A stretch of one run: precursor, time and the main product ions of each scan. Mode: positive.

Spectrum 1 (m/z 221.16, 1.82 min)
72.75[100] / 132.99[3] / 164.86[4] / 177.28[3] / 179.14[7] / 193.16[8] / 203.07[10] / 204.98[86] / 206.16[24] / 207.15[9] / 221.15[7]

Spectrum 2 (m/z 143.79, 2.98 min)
84.69[14] / 97.87[5] / 101.84[44] / 102.86[4] / 123.45[5] / 124.94[6] / 125.85[100] / 143.95[7]

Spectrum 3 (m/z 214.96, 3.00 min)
140.75[9] / 170.72[100] / 186.86[20] / 198.19[5] / 214.86[10]

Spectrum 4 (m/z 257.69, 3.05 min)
199.00[16] / 214.83[58] / 215.94[100] / 216.94[38] / 233.88[4] / 236.90[4] / 238.91[15] / 239.91[26]

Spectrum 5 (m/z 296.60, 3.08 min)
182.91[15] / 221.43[10] / 248.15[9] / 250.13[12] / 251.17[22] / 253.05[5] / 254.98[100] / 255.99[41] / 268.07[4] / 272.98[8] / 278.29[21] / 279.04[6] / 283.87[4]

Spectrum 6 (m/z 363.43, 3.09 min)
113.89[6] / 156.07[100] / 170.00[13] / 184.12[14] / 201.11[12] / 202.07[8] / 220.14[7] / 273.34[5] / 289.19[3] / 313.21[64] / 331.30[28] / 345.31[35]

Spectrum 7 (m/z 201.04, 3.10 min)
83.86[33] / 127.02[50] / 143.93[14] / 156.25[4] / 156.90[7] / 157.92[8] / 182.86[88] / 184.10[100] / 200.93[14]

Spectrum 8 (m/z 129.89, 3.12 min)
69.82[11] / 88.66[100] / 109.04[9] / 111.69[67] / 129.91[48]

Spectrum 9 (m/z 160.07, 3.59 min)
88.06[1] / 99.91[1] / 114.87[5] / 119.03[4] / 127.87[2] / 129.91[1] / 131.96[30] / 133.05[5] / 139.34[1] / 141.93[24] / 147.76[1] / 160.05[100]

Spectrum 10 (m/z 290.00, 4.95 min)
203.97[10] / 217.95[7] / 245.94[11] / 257.97[100] / 275.87[5]

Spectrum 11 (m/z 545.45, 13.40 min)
184.91[18] / 259.23[3] / 291.08[3] / 309.23[100] / 310.15[4] / 359.37[4] / 365.32[4] / 382.19[4] / 383.27[32] / 384.41[6] / 426.83[4] / 428.97[8] / 454.55[3] / 455.16[4] / 484.82[7] / 487.41[5] / 492.43[4] / 499.38[16] / 500.13[6] / 513.43[4] / 515.38[10] / 517.22[6] / 527.36[17] / 530.25[24] / 537.10[5]

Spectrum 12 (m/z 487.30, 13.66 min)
185.07[71] / 325.09[68] / 326.01[4] / 445.91[100] / 459.28[5] / 460.47[3] / 463.76[14] / 469.07[5]

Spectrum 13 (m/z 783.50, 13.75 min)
316.98[4] / 335.18[7] / 336.23[4] / 337.29[5] / 461.13[3] / 479.35[63] / 480.33[85] / 481.31[100] / 482.43[10] / 488.35[4] / 489.10[5] / 529.70[4] / 547.60[4] / 651.61[3] / 705.59[4] / 721.67[4] / 747.43[7] / 755.48[6] / 765.73[14]

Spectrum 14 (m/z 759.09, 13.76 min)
240.84[15] / 277.25[23] / 281.28[21] / 295.03[64] / 302.83[99] / 465.21[24] / 486.41[33] / 503.32[23] / 505.56[14] / 507.19[16] / 525.14[22] / 560.35[18] / 562.66[37] / 574.59[26] / 581.77[30] / 596.65[22] / 626.57[14] / 639.25[28] / 657.91[23] / 682.41[100] / 698.62[32] / 714.68[80] / 715.58[18] / 723.24[22] / 726.81[31] / 741.00[86] / 742.39[50] / 750.18[33]

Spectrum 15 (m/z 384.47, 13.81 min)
144.99[6] / 173.17[15] / 198.63[14] / 211.18[14] / 213.41[7] / 220.82[5] / 232.25[6] / 235.93[7] / 239.27[5] / 239.93[6] / 252.15[5] / 265.10[18] / 283.40[15] / 301.29[12] / 311.11[8] / 312.21[11] / 312.85[15] / 323.28[59] / 325.01[14] / 340.43[27] / 347.37[5] / 354.16[8] / 357.28[19] / 360.91[7] / 366.59[100] / 370.24[8] / 372.68[30] / 375.16[17]

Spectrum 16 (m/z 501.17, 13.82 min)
211.18[14] / 233.22[29] / 241.15[23] / 247.07[20] / 255.16[37] / 263.08[11] / 275.15[9] / 277.09[59] / 283.11[30] / 305.30[15] / 320.46[18] / 321.28[19] / 339.30[11] / 346.60[19] / 347.24[100] / 382.76[9] / 388.26[10] / 413.01[12] / 416.78[28] / 429.57[29] / 443.28[18] / 465.53[19] / 471.21[13] / 480.31[11] / 482.87[97] / 483.64[16] / 489.05[10] / 492.09[32]

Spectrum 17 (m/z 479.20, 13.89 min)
225.01[18] / 227.01[17] / 237.13[13] / 240.96[28] / 255.02[11] / 271.07[7] / 281.10[3] / 283.08[24] / 299.09[8] / 389.14[3] / 417.09[100] / 459.40[4] / 461.08[25]

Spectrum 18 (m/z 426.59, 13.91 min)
144.91[6] / 159.01[5] / 172.11[15] / 227.96[6] / 260.00[11] / 263.65[6] / 279.21[7] / 308.91[6] / 310.93[11] / 327.53[6] / 337.24[19] / 353.21[11] / 354.81[5] / 366.25[8] / 368.97[7] / 378.49[11] / 382.02[27] / 383.54[12] / 384.45[30] / 390.41[10] / 394.58[30] / 396.82[31] / 408.30[100] / 409.22[63] / 417.73[24] / 418.41[12] / 419.02[7] / 426.43[9]

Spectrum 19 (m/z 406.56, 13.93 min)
245.30[42] / 265.25[26] / 270.59[14] / 273.42[15] / 287.37[14] / 289.25[12] / 302.71[44] / 316.21[13] / 318.12[52] / 319.63[16] / 329.45[22] / 333.54[16] / 341.15[10] / 348.37[42] / 349.22[56] / 360.10[12] / 362.28[40] / 363.07[69] / 365.04[31] / 378.54[15] / 385.18[29] / 388.22[77] / 389.32[46] / 391.28[14] / 394.32[14] / 397.31[100] / 398.03[40] / 406.51[16]

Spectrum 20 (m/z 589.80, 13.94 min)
283.32[25] / 287.54[21] / 327.55[20] / 347.20[23] / 367.51[40] / 408.89[36] / 427.42[56] / 459.71[37] / 514.35[100] / 519.06[27] / 531.51[21] / 543.28[50] / 544.01[76] / 545.63[20] / 546.48[52] / 547.15[85] / 548.28[24] / 553.61[80] / 556.11[44] / 557.66[20] / 558.51[41] / 561.09[20] / 562.69[46] / 571.54[82] / 572.55[42] / 581.06[27] / 587.96[70] / 589.74[30]

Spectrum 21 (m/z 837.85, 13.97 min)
339.25[3] / 363.22[4] / 377.58[3] / 381.35[6] / 399.51[5] / 417.58[3] / 435.55[14] / 453.67[3] / 496.63[3] / 531.46[7] / 585.69[20] / 670.71[4] / 705.93[12] / 760.70[15] / 777.73[9] / 793.56[14] / 801.69[9] / 802.89[5] / 819.77[100] / 820.80[35] / 821.61[3]

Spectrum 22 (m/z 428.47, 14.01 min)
184.96[25] / 186.18[16] / 250.24[11] / 263.28[25] / 303.12[11] / 315.47[10] / 318.87[9] / 324.98[28] / 334.15[11] / 341.24[13] / 356.00[9] / 357.96[14] / 370.25[26] / 370.90[28] / 377.28[28] / 384.29[43] / 385.45[43] / 388.09[13] / 391.69[14] / 392.33[28] / 396.36[39] / 398.32[18] / 405.52[57] / 406.45[53] / 410.36[63] / 417.04[15] / 418.86[56] / 419.65[100]

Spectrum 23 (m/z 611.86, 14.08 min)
199.21[15] / 201.12[12] / 294.39[14] / 349.31[12] / 356.32[15] / 358.45[21] / 360.31[11] / 371.48[14] / 375.47[12] / 376.42[100] / 382.33[21] / 394.51[25] / 397.32[12] / 449.75[22] / 525.62[14] / 526.68[31] / 537.19[13] / 552.83[14] / 566.46[16] / 568.76[22] / 576.14[16] / 576.87[23] / 582.59[11] / 593.55[12] / 594.63[37] / 595.73[19] / 602.68[13] / 611.69[37]

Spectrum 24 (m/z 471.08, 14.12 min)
185.05[62] / 199.13[7] / 205.24[6] / 275.44[5] / 277.07[7] / 295.24[6] / 309.03[100] / 396.62[4] / 401.46[7] / 410.35[5] / 411.22[5] / 413.35[21] / 434.49[3] / 440.83[7] / 441.55[41] / 443.12[8] / 444.05[6] / 452.25[5] / 453.33[23] / 455.29[4] / 462.50[20]

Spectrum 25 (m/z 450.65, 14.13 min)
158.03[11] / 175.20[10] / 287.30[40] / 288.26[82] / 289.22[13] / 318.67[10] / 369.87[14] / 379.30[14] / 393.19[23] / 397.43[18] / 398.22[10] / 404.38[19] / 405.80[59] / 406.72[11] / 407.39[11] / 414.22[12] / 415.06[30] / 418.53[19] / 421.07[23] / 423.40[45] / 429.36[16] / 430.06[30] / 431.46[14] / 432.34[15] / 433.34[30] / 441.44[100] / 442.89[12] / 444.19[18]

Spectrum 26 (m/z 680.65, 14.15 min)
452.60[4] / 470.49[3] / 512.55[7] / 530.52[25] / 548.62[9] / 584.70[12] / 602.58[43] / 620.11[4] / 620.80[27] / 644.69[8] / 662.63[100]

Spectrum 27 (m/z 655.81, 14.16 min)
283.16[6] / 331.08[11] / 403.27[100] / 403.98[7] / 431.40[22] / 435.65[9] / 445.04[8] / 447.09[27] / 475.25[35] / 505.66[7] / 515.64[9] / 535.17[7] / 551.70[6] / 552.58[13] / 579.34[11] / 580.53[43] / 584.35[7] / 589.20[6] / 593.58[13] / 598.52[9] / 611.57[48] / 612.60[20] / 617.00[17] / 625.55[12] / 637.30[55] / 637.96[37] / 639.03[28] / 655.68[30]

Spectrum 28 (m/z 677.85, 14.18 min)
277.33[11] / 371.61[6] / 377.32[7] / 395.43[6] / 415.36[5] / 423.21[5] / 431.52[28] / 438.31[6] / 449.44[17] / 486.79[6] / 491.29[8] / 497.31[10] / 509.34[12] / 515.37[6] / 528.57[5] / 545.53[13] / 546.88[7] / 558.44[9] / 560.12[10] / 561.29[7] / 600.78[6] / 617.60[70] / 618.68[39] / 631.10[6] / 645.58[7] / 659.53[100] / 660.69[51] / 677.80[8]

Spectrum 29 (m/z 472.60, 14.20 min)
184.94[30] / 186.02[7] / 245.82[10] / 281.95[22] / 311.30[8] / 329.27[6] / 342.51[12] / 344.67[28] / 352.37[10] / 361.28[44] / 362.28[7] / 374.88[9] / 379.95[8] / 385.28[8] / 391.83[17] / 401.07[13] / 412.59[8] / 414.33[17] / 415.53[22] / 431.08[8] / 433.38[12] / 436.38[12] / 442.44[100] / 443.06[28] / 450.52[18] / 454.45[45] / 463.48[15] / 464.12[38]

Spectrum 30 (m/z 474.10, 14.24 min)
213.48[19] / 280.03[16] / 290.79[15] / 299.82[20] / 327.47[43] / 361.19[32] / 370.89[35] / 384.45[15] / 385.88[27] / 391.31[27] / 399.75[35] / 400.54[47] / 408.93[21] / 414.42[18] / 416.05[15] / 416.97[24] / 425.94[13] / 429.46[27] / 435.35[17] / 436.27[18] / 438.61[16] / 442.09[35] / 444.86[29] / 446.32[17] / 455.43[100] / 456.46[86] / 461.67[20] / 465.08[91]

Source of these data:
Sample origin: Actaea racemosa
Acquired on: LTQ XL
Sample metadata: material: seed extract
Dataset: Analysis of botanicals and botanical supplements by LC-MS/MS-based molecular networking: approaches for annotating plant metabolites and authentication
